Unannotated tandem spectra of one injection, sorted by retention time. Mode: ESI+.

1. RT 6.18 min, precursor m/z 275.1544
+++ (> 30 %)	98.973, 158.011
++ (5–30 %)	73.106, 91.053, 97.064, 99.081, 99.976, 106.888, 107.046, 112.091, 113.962, 116.986, 131.082, 131.944, 132.971, 133.978, 148.111, 157.083, 171.130, 172.972, 174.975, 176.027, 176.993, 190.984, 193.992, 207.028, 241.163, 259.183

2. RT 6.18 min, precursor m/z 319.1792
+++ (> 30 %)	222.130, 261.148, 262.153, 317.172
++ (5–30 %)	66.927, 98.984, 106.087, 129.068, 138.092, 165.997, 170.005, 173.152, 173.975, 174.027, 179.084, 181.078, 199.000, 200.007, 201.010, 242.112, 256.975, 260.215, 261.053, 261.217, 263.162, 265.121, 273.125, 313.043

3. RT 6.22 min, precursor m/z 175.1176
+++ (> 30 %)	98.973, 132.068, 133.073, 149.020
++ (5–30 %)	79.062, 95.031, 97.999, 99.982, 106.063, 112.986, 116.989, 118.047, 118.919, 119.060, 121.030, 131.059, 131.089, 133.103, 137.022, 144.025, 145.085, 146.080, 159.093, 160.097, 167.034, 172.110, 173.121

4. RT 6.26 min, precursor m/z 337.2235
+++ (> 30 %)	100.043, 104.992, 107.075, 121.100, 129.053, 135.122, 139.076, 141.113, 142.939, 143.084, 148.954, 176.087, 180.984, 195.116, 199.086, 206.088, 207.060, 215.013, 240.990, 245.170, 251.117, 264.189, 277.146, 278.170, 291.144, 297.129, 331.132, 335.171

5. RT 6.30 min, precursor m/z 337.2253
+++ (> 30 %)	112.083, 127.036, 128.076, 129.055, 147.118, 149.030, 152.109, 161.807, 163.077, 165.125, 167.062, 179.143, 206.116, 221.168, 225.026, 226.152, 229.116, 235.905, 247.201, 252.184, 255.120, 257.109, 262.108, 273.129, 279.120, 283.090, 304.194, 335.185

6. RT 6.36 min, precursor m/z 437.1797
+++ (> 30 %)	62.942, 119.082, 135.078, 137.101, 141.113, 145.104, 161.091, 169.801, 178.159, 209.137, 213.145, 238.002, 249.181, 249.291, 250.177, 251.087, 251.191, 260.167, 268.961, 284.139, 289.108, 295.163, 301.063, 302.120, 303.132, 374.188, 377.159, 393.211

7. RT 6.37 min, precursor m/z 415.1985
+++ (> 30 %)	119.085
++ (5–30 %)	92.058, 105.065, 107.084, 117.072, 133.067, 135.080, 141.114, 145.099, 147.065, 157.022, 166.082, 169.079, 173.079, 184.125, 193.088, 195.058, 201.116, 221.188, 238.933, 239.133, 253.123, 255.028, 267.132, 287.145, 297.904, 313.165, 355.134

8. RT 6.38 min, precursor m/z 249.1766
+++ (> 30 %)	72.057, 92.942, 95.945, 101.972, 111.104, 112.956, 119.093, 134.070, 134.098, 135.000, 135.120, 144.078, 148.109, 149.064, 152.107, 153.097, 164.990, 168.927, 171.005, 174.127, 175.060, 175.078, 189.047, 205.917, 207.160, 230.838, 231.128, 239.102

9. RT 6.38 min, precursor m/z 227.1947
+++ (> 30 %)	95.086, 105.070, 109.099, 119.083, 135.116, 151.148
++ (5–30 %)	93.068, 101.010, 107.084, 110.107, 113.092, 118.989, 121.067, 121.101, 122.105, 123.120, 124.121, 133.091, 135.078, 148.077, 149.100, 149.133, 155.057, 167.143, 183.091, 191.182, 196.073, 212.063

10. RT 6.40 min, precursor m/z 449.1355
+++ (> 30 %)	337.024, 393.088
++ (5–30 %)	98.092, 103.883, 129.073, 136.086, 141.073, 163.016, 175.017, 181.023, 212.965, 216.046, 220.228, 227.043, 307.013, 330.210, 338.030, 354.273, 394.090
+ (≤ 5 %)	111.094, 151.012, 187.015, 208.143, 227.116, 250.105, 257.062, 275.160, 336.688

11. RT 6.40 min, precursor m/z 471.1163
+++ (> 30 %)	108.077, 121.037, 141.119, 164.969, 168.033, 174.093, 187.103, 242.112, 247.172, 249.115, 249.180, 268.137, 287.174, 294.854, 325.019, 334.153, 339.024, 369.089, 380.298, 392.895, 394.087, 395.096, 410.140, 411.220, 416.191, 431.101, 432.519, 443.045

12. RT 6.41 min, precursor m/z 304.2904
+++ (> 30 %)	212.239
++ (5–30 %)	91.070, 96.079, 114.016, 115.078, 122.989, 127.112, 131.087, 165.135, 175.102, 177.089, 179.071, 183.023, 187.065, 192.133, 194.054, 201.018, 208.944, 211.111, 213.240, 216.254, 245.162, 248.095, 249.181, 250.089, 250.999, 271.190, 287.218

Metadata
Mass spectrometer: impact
Preparation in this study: Sea surface water extracted on C18 or carbon solid phase; aerosol collected as sea spray; injections of 5-20 uL; reversed-phase LC on Bruker maXis Impact QTOF.
Sample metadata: material: sea spray aerosol; method: injection 10 uL; extract: aerosol headspace collection
Dataset: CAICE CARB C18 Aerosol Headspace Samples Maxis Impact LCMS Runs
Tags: CAICE
Repository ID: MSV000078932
